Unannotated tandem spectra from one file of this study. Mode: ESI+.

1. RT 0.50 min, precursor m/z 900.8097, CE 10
Mass,rel_int
90.9758,736
158.9632,1549
226.9508,10000
242.9247,1798
288.9209,766
362.9258,1653
378.8996,496
424.8959,1989
430.9131,1389
446.8877,365
492.8837,3318
498.9009,337
560.8712,2443
628.8587,8149
629.8617,346
696.8462,4504
764.8337,5190
832.8219,927

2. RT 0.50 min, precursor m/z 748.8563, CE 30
Mass,rel_int
90.9767,3184
158.9641,3774
204.9570,684
226.9515,10000
272.9445,6670
273.9458,578
340.9320,853

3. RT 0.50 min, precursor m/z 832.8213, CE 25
Mass,rel_int
226.9503,921
288.9208,10000
356.9084,1549
424.8960,2264

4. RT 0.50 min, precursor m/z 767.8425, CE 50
Mass,rel_int
90.9760,10000
156.9478,1604
158.9634,3870
177.0604,737
220.9340,4924
223.0534,465
224.9359,462
226.9509,3079
288.9215,7334
289.9249,330

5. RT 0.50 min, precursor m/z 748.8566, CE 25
Mass,rel_int
90.9766,1016
158.9641,1735
226.9515,10000
272.9445,4258
273.9458,354
340.9319,1321
408.9194,856

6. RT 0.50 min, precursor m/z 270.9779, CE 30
Mass,rel_int
134.0188,465
135.0028,10000

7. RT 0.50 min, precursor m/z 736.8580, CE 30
Mass,rel_int
90.9758,2725
158.9632,2925
226.9508,10000
227.9541,302
294.9383,515
362.9258,3003
430.9133,2386
498.9010,412

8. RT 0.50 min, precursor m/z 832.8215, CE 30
Mass,rel_int
90.9760,326
226.9510,1019
288.9214,10000
356.9090,1511
424.8965,2334

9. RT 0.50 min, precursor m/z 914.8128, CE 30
Mass,rel_int
90.9761,2964
106.9500,1906
158.9635,3162
174.9374,1418
226.9510,10000
242.9249,5273
294.9385,529
310.9123,404
362.9258,3569
378.8999,1340
430.9133,3997
446.8874,1161
498.9010,1138
566.8884,620

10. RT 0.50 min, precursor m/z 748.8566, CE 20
Mass,rel_int
90.9767,411
158.9641,986
226.9516,10000
272.9445,2328
340.9319,1736
362.9264,1350
408.9194,3926
409.9210,407

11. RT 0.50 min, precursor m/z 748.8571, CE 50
Mass,rel_int
90.9767,10000
158.9641,1603
204.9571,1334

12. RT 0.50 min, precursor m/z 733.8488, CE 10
Mass,rel_int
90.9760,540
158.9634,1246
226.9509,10000
227.9542,307
242.9248,525
288.9211,433
294.9384,367
362.9257,2440
424.8961,853
430.9132,2603
492.8836,396
498.9007,656
560.8713,396
566.8876,520
599.0003,533
628.8580,349

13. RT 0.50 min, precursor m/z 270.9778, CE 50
Mass,rel_int
62.9815,1917
90.9763,639
134.0186,517
135.0026,10000

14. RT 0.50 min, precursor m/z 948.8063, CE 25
Mass,rel_int
90.9765,2456
106.9504,1768
158.9639,3086
174.9378,1631
226.9513,10000
242.9253,6421
310.9129,394
336.9270,543
362.9262,2776
378.9001,1389
404.9142,442
430.9136,2898
446.8875,1143
472.9007,432
498.9014,879
566.8886,644
634.8753,426
702.8639,427

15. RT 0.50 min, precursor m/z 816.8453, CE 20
Mass,rel_int
90.9767,423
158.9641,1052
226.9517,10000
272.9445,2367
294.9390,347
340.9319,1497
362.9264,2314
408.9194,5156
409.9210,497
430.9138,673
476.9072,503

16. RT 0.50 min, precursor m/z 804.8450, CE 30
Mass,rel_int
90.9758,3218
158.9633,3242
226.9508,10000
294.9382,549
362.9258,3105
430.9133,2891
498.9004,624
566.8880,359

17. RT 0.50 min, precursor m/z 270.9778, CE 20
Mass,rel_int
135.0026,10000

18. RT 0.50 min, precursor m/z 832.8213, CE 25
Mass,rel_int
90.9758,362
158.9633,422
226.9508,1517
288.9212,8545
356.9087,2390
424.8963,10000
425.8997,336
492.8838,1686
560.8715,409

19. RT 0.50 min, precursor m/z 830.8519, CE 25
Mass,rel_int
90.9768,2542
158.9641,2959
226.9515,10000
294.9391,505
362.9263,2827
414.9399,307
430.9137,2810
498.9013,752
566.8887,545

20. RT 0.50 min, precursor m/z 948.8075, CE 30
Mass,rel_int
90.9770,3518
106.9510,2031
158.9644,3511
174.9383,1499
200.9526,522
226.9519,10000
242.9257,5366
294.9391,481
310.9131,354
336.9273,833
362.9266,3188
378.9006,1214
404.9144,333
430.9140,3452
446.8881,1019
498.9016,850
566.8884,488

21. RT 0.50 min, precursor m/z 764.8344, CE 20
Mass,rel_int
226.9509,911
288.9213,2207
356.9088,1713
424.8963,10000
425.8995,430
492.8838,3154
560.8713,1056

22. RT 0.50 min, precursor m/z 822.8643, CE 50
Mass,rel_int
90.9768,10000
158.9641,4885
226.9516,1076

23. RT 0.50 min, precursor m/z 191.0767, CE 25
Mass,rel_int
84.0808,65
191.0767,10000

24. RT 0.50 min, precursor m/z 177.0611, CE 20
Mass,rel_int
90.9766,154
177.0611,10000

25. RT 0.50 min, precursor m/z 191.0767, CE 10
Mass,rel_int
191.0767,10000

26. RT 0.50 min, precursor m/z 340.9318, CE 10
Mass,rel_int
90.9767,911
204.9569,603
272.9443,10000
273.9456,1087

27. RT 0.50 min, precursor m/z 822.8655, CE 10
Mass,rel_int
158.9642,464
226.9517,3047
362.9265,1805
414.9401,2336
430.9138,10000
431.9172,342
482.9274,978
498.9020,1442
550.9151,3560
566.8887,3818
618.9015,1195
634.8766,703
686.8896,2122
702.8638,910
754.8780,434

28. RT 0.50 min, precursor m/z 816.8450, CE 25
Mass,rel_int
90.9767,795
158.9642,1466
226.9517,10000
272.9446,3694
340.9319,1398
362.9265,547
408.9195,1304

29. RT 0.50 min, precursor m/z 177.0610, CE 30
Mass,rel_int
62.9816,287
70.0651,94
71.0684,145
90.9766,289
177.0610,10000

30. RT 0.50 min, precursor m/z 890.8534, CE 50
Mass,rel_int
90.9769,10000
158.9642,5093
226.9517,1343

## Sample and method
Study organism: Homo sapiens
Dataset: Recurrent unidentified spectra of human plasma (consensus spectra)
